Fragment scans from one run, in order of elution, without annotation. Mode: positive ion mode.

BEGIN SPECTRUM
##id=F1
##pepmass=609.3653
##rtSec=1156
Mass         intensity
=========================
81.068       47
85.063       32
95.084       69
97.103       37
112.084      31
131.085      48
133.111      38
149.127      49
159.085      32
159.117      97
174.138      31
175.077      34
179.106      62
203.107      46
203.141      57
205.125      31
213.162      345
214.167      84
215.171      75
229.109      32
231.173      352
232.174      55
241.158      97
247.122      33
249.180      39
259.169      999
260.169      189
269.194      50
277.183      130
287.197      156
295.198      33
297.186      99
297.277      31
315.195      170
333.198      51
607.255      130
END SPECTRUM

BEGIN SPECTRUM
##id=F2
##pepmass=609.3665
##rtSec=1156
Mass         intensity
=========================
81.072       43
95.085       67
105.071      36
107.084      37
109.100      32
131.090      74
131.858      32
149.070      33
157.101      47
159.115      90
163.067      35
179.108      49
185.127      68
203.112      53
213.164      407
214.163      86
215.174      82
216.214      33
231.172      301
232.175      62
234.188      32
241.108      34
241.160      120
241.245      38
259.169      999
260.170      248
261.172      43
270.191      33
277.179      144
278.176      43
287.192      66
297.191      53
315.189      144
316.200      73
333.210      67
607.250      139
END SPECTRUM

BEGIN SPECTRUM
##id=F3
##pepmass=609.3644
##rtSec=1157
Mass         intensity
=========================
85.067       36
131.085      82
159.114      112
160.118      37
179.110      32
180.111      32
185.127      37
199.197      40
203.143      36
213.163      402
214.164      86
215.179      88
231.135      76
231.173      402
232.179      55
233.174      33
241.172      63
242.156      40
259.168      999
260.171      238
261.177      32
269.189      88
277.183      102
278.177      34
287.201      53
288.199      42
297.189      151
304.231      30
315.196      180
315.271      32
333.219      69
442.686      43
607.246      139
607.344      75
END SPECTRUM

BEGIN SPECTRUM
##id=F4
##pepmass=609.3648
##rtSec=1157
Mass         intensity
=========================
107.085      35
131.085      52
132.088      36
157.096      59
159.115      105
175.105      39
179.109      62
185.128      74
189.098      69
189.130      40
191.107      36
203.103      48
203.159      46
213.161      469
214.166      148
215.177      69
231.173      265
232.175      47
241.159      95
244.171      40
259.166      999
260.177      193
261.195      38
269.198      47
277.177      110
287.204      108
288.204      34
315.198      115
333.221      37
607.253      179
END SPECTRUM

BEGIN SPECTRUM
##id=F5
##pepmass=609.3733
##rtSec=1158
Mass         intensity
=========================
85.063       109
105.066      65
149.058      70
157.100      62
159.114      51
179.108      96
189.149      54
201.135      57
205.121      59
213.161      526
214.165      121
215.180      108
231.175      480
232.170      104
233.185      61
241.157      113
241.205      58
242.153      58
259.172      999
260.167      109
277.182      178
287.199      105
297.176      68
315.194      93
333.209      94
607.255      196
END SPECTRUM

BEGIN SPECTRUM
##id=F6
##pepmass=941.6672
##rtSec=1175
Mass         intensity
=========================
407.327      61
425.338      50
449.185      47
453.336      161
454.341      86
471.348      999
472.346      516
473.367      58
474.345      50
END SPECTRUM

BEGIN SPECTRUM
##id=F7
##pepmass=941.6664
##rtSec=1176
Mass         intensity
=========================
407.331      40
425.343      37
436.322      21
453.333      249
454.344      43
471.345      999
472.351      367
473.359      48
941.679      111
END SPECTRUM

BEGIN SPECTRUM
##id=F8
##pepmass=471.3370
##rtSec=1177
Mass         intensity
=========================
95.086       313
107.086      182
109.100      175
121.105      140
145.097      154
147.118      189
159.118      152
161.134      190
163.149      247
173.129      248
175.148      363
177.165      234
187.148      284
189.164      405
191.176      181
193.157      292
201.164      786
202.164      218
203.176      293
213.168      178
215.181      469
219.171      521
227.183      160
231.170      185
233.189      175
235.162      192
247.168      301
261.186      205
389.324      165
407.333      763
408.329      277
425.350      172
435.333      229
436.330      266
453.338      999
454.336      298
END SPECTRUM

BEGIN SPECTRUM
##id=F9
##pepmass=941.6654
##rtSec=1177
Mass         intensity
=========================
407.330      34
425.335      31
453.332      246
454.336      66
471.344      999
472.350      323
473.357      27
END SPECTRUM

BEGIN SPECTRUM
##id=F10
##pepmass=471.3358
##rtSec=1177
Mass         intensity
=========================
95.084       395
109.100      249
119.086      173
121.101      224
135.119      120
145.103      117
149.133      167
161.141      150
163.149      312
173.132      215
175.147      419
177.159      282
187.149      332
189.161      535
191.180      144
193.155      250
201.163      758
202.165      146
203.181      148
213.165      157
215.177      478
219.172      749
229.193      119
231.173      246
233.187      187
235.172      216
247.171      350
261.184      331
389.320      156
407.330      999
408.335      250
425.338      152
435.322      400
436.332      183
453.333      918
454.345      380
END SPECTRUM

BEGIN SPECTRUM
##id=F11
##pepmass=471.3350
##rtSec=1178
Mass         intensity
=========================
95.085       572
107.087      178
109.103      264
119.086      294
121.099      197
145.101      228
147.118      195
149.131      262
161.131      233
163.146      354
173.130      191
175.147      333
177.165      294
187.147      349
189.165      667
191.182      207
193.157      337
201.163      928
203.175      252
205.159      228
213.162      238
215.179      520
219.175      614
229.194      189
231.177      196
247.165      499
261.182      351
389.316      269
407.330      999
408.332      382
409.334      184
425.336      193
435.332      290
453.333      949
454.336      362
454.381      306
END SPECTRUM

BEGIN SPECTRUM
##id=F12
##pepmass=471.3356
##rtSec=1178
Mass         intensity
=========================
81.070       161
95.086       431
119.084      171
123.115      138
147.117      183
149.131      139
159.114      155
163.146      294
173.131      182
175.149      290
177.163      180
187.148      456
189.162      603
191.181      187
193.158      216
201.162      696
202.177      139
203.178      287
205.153      170
213.166      160
215.179      443
217.159      161
219.173      624
227.180      218
231.175      192
235.165      263
247.166      371
261.184      340
389.332      142
407.331      839
408.331      306
425.361      167
435.321      310
436.323      156
453.337      999
454.342      240
END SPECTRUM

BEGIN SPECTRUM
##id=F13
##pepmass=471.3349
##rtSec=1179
Mass         intensity
=========================
95.086       224
107.084      220
109.101      219
119.086      208
121.100      180
159.117      172
161.130      135
163.146      298
173.129      215
175.148      383
177.163      266
187.148      462
189.163      345
191.180      187
193.157      208
201.164      807
202.165      174
203.176      251
205.158      151
213.165      152
215.176      409
216.175      162
219.175      476
220.183      172
227.180      137
231.175      135
235.170      133
247.172      326
261.183      300
407.326      999
408.342      173
425.339      173
435.326      292
436.328      190
453.339      772
454.342      222
END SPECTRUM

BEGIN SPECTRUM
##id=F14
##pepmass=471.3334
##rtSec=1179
Mass         intensity
=========================
95.085       368
107.083      170
109.101      157
119.087      306
121.098      115
145.103      102
149.131      165
163.145      325
173.133      203
175.146      236
177.163      176
187.149      375
188.149      118
189.161      456
191.179      186
193.161      214
199.147      141
201.164      872
202.165      107
203.176      256
205.159      111
207.191      106
213.164      105
215.178      321
219.173      394
231.171      208
235.166      128
247.172      226
261.184      230
389.317      134
407.329      999
408.332      332
425.339      134
435.321      213
453.334      709
454.339      238
END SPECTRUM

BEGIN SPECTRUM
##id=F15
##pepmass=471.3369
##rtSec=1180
Mass         intensity
=========================
81.068       243
95.084       429
105.069      116
109.099      172
119.084      276
133.100      170
145.097      263
149.135      211
161.133      130
163.146      320
173.132      121
175.150      401
177.161      167
187.148      519
189.163      503
191.182      190
201.165      797
202.164      119
203.178      254
205.157      149
213.161      236
215.180      295
219.172      633
229.198      149
231.177      277
233.187      148
235.175      114
247.172      261
261.188      325
407.329      714
408.327      273
425.348      151
435.329      302
436.365      179
453.336      999
454.340      210
END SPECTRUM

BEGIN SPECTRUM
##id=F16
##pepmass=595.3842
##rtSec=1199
Mass         intensity
=========================
95.086       85
105.069      62
109.099      115
119.085      61
131.085      210
137.133      202
143.085      506
145.099      138
157.102      214
158.106      77
159.119      86
171.113      79
173.134      143
175.077      115
189.091      242
199.149      170
205.123      65
213.164      292
219.135      120
231.137      164
231.172      412
241.156      84
245.151      206
255.208      326
256.215      78
259.169      999
259.260      66
260.172      155
277.180      113
283.203      83
284.205      99
301.212      423
302.222      145
315.194      113
319.218      64
346.934      63
END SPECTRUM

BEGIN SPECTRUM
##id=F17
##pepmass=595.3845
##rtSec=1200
Mass         intensity
=========================
85.063       128
95.084       129
109.101      125
119.086      90
123.115      88
131.083      155
137.136      106
143.085      447
144.090      94
145.103      81
149.090      92
157.099      136
159.113      186
161.093      99
171.113      108
173.131      174
175.077      84
185.138      104
187.146      115
189.089      337
199.150      94
205.125      106
213.166      421
214.167      90
219.136      109
231.170      415
245.152      197
255.207      664
256.212      145
259.171      999
260.177      183
265.194      125
277.182      173
283.205      177
301.215      610
302.217      166
END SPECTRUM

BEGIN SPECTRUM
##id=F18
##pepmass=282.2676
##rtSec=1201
Mass         intensity
=========================
67.054       74
69.069       999
71.085       241
72.044       155
72.081       56
79.055       85
81.069       360
83.047       127
83.085       785
85.101       218
86.060       291
86.092       56
93.068       240
95.084       379
97.065       186
97.101       626
100.076      323
107.085      188
109.099      115
111.078      364
111.115      144
114.092      282
121.099      221
123.116      62
125.097      119
125.129      61
128.106      122
129.116      59
135.118      126
139.108      67
142.121      65
149.133      71
163.146      59
198.182      58
247.241      59
265.266      65
END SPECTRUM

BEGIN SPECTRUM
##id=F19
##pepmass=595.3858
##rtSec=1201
Mass         intensity
=========================
81.071       98
95.086       207
105.071      81
109.101      149
119.100      90
131.087      118
137.132      86
143.087      414
145.100      134
149.124      83
157.102      139
159.115      200
173.134      176
177.091      93
189.091      189
189.127      86
191.103      86
199.148      168
203.104      89
203.142      87
213.161      343
214.164      91
219.137      122
231.140      116
231.176      245
232.183      105
233.152      84
245.156      157
255.208      599
256.204      158
259.170      999
260.170      218
277.180      159
283.198      143
301.216      731
302.214      199
END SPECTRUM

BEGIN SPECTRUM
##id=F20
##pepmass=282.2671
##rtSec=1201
Mass         intensity
=========================
67.053       166
69.069       647
70.070       99
71.084       247
72.043       90
72.082       95
79.056       77
81.068       324
83.085       999
84.087       50
85.100       230
86.060       270
86.099       48
93.071       255
95.085       377
96.089       68
97.065       250
97.101       755
98.104       80
100.076      397
107.086      157
109.101      232
111.082      177
111.116      214
114.092      228
121.102      213
123.114      67
124.127      66
125.094      117
128.105      122
135.117      209
139.113      111
142.122      72
149.134      166
153.127      56
156.138      64
END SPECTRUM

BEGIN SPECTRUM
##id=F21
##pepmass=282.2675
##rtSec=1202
Mass         intensity
=========================
57.068       75
67.053       209
69.070       956
70.072       90
71.086       245
72.045       81
72.080       83
79.055       155
81.069       319
83.047       98
83.084       999
84.089       71
85.101       205
86.059       197
86.098       69
91.055       63
93.072       164
95.085       402
96.084       81
97.065       236
97.101       790
98.097       55
100.075      293
107.084      266
109.102      197
111.081      192
111.116      221
114.090      296
121.100      289
123.118      70
125.094      130
128.103      101
135.116      248
149.129      142
153.128      63
240.264      67
END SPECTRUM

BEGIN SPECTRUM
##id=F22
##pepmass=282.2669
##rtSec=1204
Mass         intensity
=========================
67.054       206
69.070       999
71.046       59
71.085       398
72.081       107
79.055       138
81.069       424
83.050       79
83.085       791
84.087       96
85.064       69
85.099       214
86.059       285
86.096       76
93.070       183
95.086       408
97.066       297
97.100       664
100.075      375
107.084      334
109.102      312
111.082      270
111.118      165
114.090      338
114.126      60
121.100      247
123.116      88
125.096      90
128.107      80
135.115      290
142.120      94
149.131      180
163.150      80
195.176      56
198.219      55
240.268      85
END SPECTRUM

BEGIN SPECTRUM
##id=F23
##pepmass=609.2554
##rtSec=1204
Mass         intensity
=========================
95.079       724
300.139      609
404.806      701
591.250      999
592.264      586
END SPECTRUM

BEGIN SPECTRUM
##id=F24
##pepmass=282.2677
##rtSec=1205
Mass         intensity
=========================
67.056       75
69.069       999
70.073       85
71.084       353
72.045       79
72.083       60
79.055       112
81.070       317
83.049       55
83.085       928
84.085       112
85.103       141
86.062       139
93.072       178
95.085       435
97.063       189
97.101       690
100.074      319
100.109      54
107.085      228
109.100      273
110.104      55
111.079      182
111.118      141
114.092      322
121.102      260
125.096      84
128.105      189
129.112      64
135.115      225
139.111      78
149.136      98
153.136      68
163.150      61
177.164      56
198.216      59
END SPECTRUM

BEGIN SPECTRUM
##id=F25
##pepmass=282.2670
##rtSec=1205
Mass         intensity
=========================
67.056       156
69.069       999
70.072       76
71.084       330
72.041       51
72.088       144
79.052       119
81.070       302
83.085       994
84.088       139
85.101       229
86.060       186
86.094       78
93.072       222
95.086       323
97.064       200
97.101       803
98.104       86
100.076      427
107.085      165
109.101      178
111.080      206
111.118      140
114.092      317
121.100      210
123.116      63
125.095      201
128.104      114
135.118      156
139.113      68
142.122      74
149.135      93
163.151      55
167.139      70
177.147      58
247.244      77
END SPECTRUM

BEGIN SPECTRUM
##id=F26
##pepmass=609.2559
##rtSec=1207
Mass         intensity
=========================
275.196      279
477.231      301
531.229      263
591.268      999
592.262      795
607.347      392
END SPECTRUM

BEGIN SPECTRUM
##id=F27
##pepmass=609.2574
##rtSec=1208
Mass         intensity
=========================
521.262      27
563.300      25
577.224      47
591.259      42
592.267      26
609.266      999
END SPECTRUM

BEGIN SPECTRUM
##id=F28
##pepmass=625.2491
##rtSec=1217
Mass         intensity
=========================
271.251      504
323.135      533
538.251      495
538.296      999
539.287      514
607.256      752
END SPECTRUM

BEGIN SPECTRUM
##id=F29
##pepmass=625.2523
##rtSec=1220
Mass         intensity
=========================
256.230      318
466.234      329
521.240      456
538.248      999
539.257      705
565.249      439
566.250      468
581.268      537
586.513      306
607.248      664
608.266      728
608.339      300
END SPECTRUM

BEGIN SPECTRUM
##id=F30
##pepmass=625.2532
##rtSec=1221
Mass         intensity
=========================
492.214      388
493.226      357
521.258      337
538.239      656
539.259      446
565.239      732
565.368      325
566.234      999
581.262      516
607.258      732
608.273      541
END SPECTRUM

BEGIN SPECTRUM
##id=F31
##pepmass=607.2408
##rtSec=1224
Mass         intensity
=========================
173.132      687
259.153      593
289.145      853
547.234      999
547.294      666
END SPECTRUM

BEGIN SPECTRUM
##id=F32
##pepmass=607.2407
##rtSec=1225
Mass         intensity
=========================
123.117      852
133.125      515
289.142      768
547.224      705
547.279      778
588.447      999
END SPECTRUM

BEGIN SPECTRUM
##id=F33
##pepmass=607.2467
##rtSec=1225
Mass         intensity
=========================
289.153      78
315.188      31
325.208      38
547.233      49
548.230      33
574.412      36
586.317      32
588.446      39
605.630      31
607.251      999
END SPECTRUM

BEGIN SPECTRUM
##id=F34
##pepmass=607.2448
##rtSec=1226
Mass         intensity
=========================
289.131      39
547.218      59
548.252      32
588.435      85
589.482      28
607.252      999
END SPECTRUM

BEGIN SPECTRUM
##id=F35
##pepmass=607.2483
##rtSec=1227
Mass         intensity
=========================
461.247      29
547.232      45
588.440      78
589.461      60
607.252      999
END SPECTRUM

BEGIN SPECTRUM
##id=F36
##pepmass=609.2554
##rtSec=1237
Mass         intensity
=========================
201.164      181
547.224      164
591.261      999
END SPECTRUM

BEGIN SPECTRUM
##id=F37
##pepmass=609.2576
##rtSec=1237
Mass         intensity
=========================
257.111      25
531.260      22
550.247      40
591.266      114
591.383      40
592.260      63
607.394      22
609.262      999
END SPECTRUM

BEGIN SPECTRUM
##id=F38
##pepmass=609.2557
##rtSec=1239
Mass         intensity
=========================
137.134      69
289.150      86
392.190      59
531.217      211
532.247      96
549.015      69
550.284      119
559.226      107
560.228      125
566.639      80
577.244      72
591.266      999
592.261      396
592.333      185
593.259      124
END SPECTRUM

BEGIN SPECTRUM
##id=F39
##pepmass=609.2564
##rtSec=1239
Mass         intensity
=========================
289.142      59
459.197      57
477.262      54
486.199      44
493.280      45
496.445      48
497.401      44
531.232      173
531.460      43
532.231      104
541.209      66
549.242      89
559.214      123
560.256      72
577.205      49
577.297      54
577.809      44
591.255      999
591.656      63
592.258      291
593.254      55
607.345      46
END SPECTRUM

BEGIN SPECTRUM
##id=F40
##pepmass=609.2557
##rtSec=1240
Mass         intensity
=========================
289.134      74
476.289      49
477.288      54
486.215      51
531.239      137
532.271      87
549.235      66
550.269      61
559.265      115
591.254      999
592.258      396
592.422      53
593.268      77
END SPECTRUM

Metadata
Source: Eremophila tietkensii
MS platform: micrOTOF-Q II
Study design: Leaf extracts of 291 species and subspecies of the plant tribe Myoporeae, mainly Eremophila, were profiled by untargeted LC-MS/MS to build a molecular network of chemical diversity. Samples are grouped by phylogenetic clade, leaf traits, pollination, distribution and traditional use. Pooled QC samples are included.
Phylogenetic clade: h11
Setting: eremean
Material: leaf extract
Title: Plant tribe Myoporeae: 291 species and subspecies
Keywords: Eremophila, Scrophulariaceae, Myoporeae, diterpenoid, serrulatane, viscidane
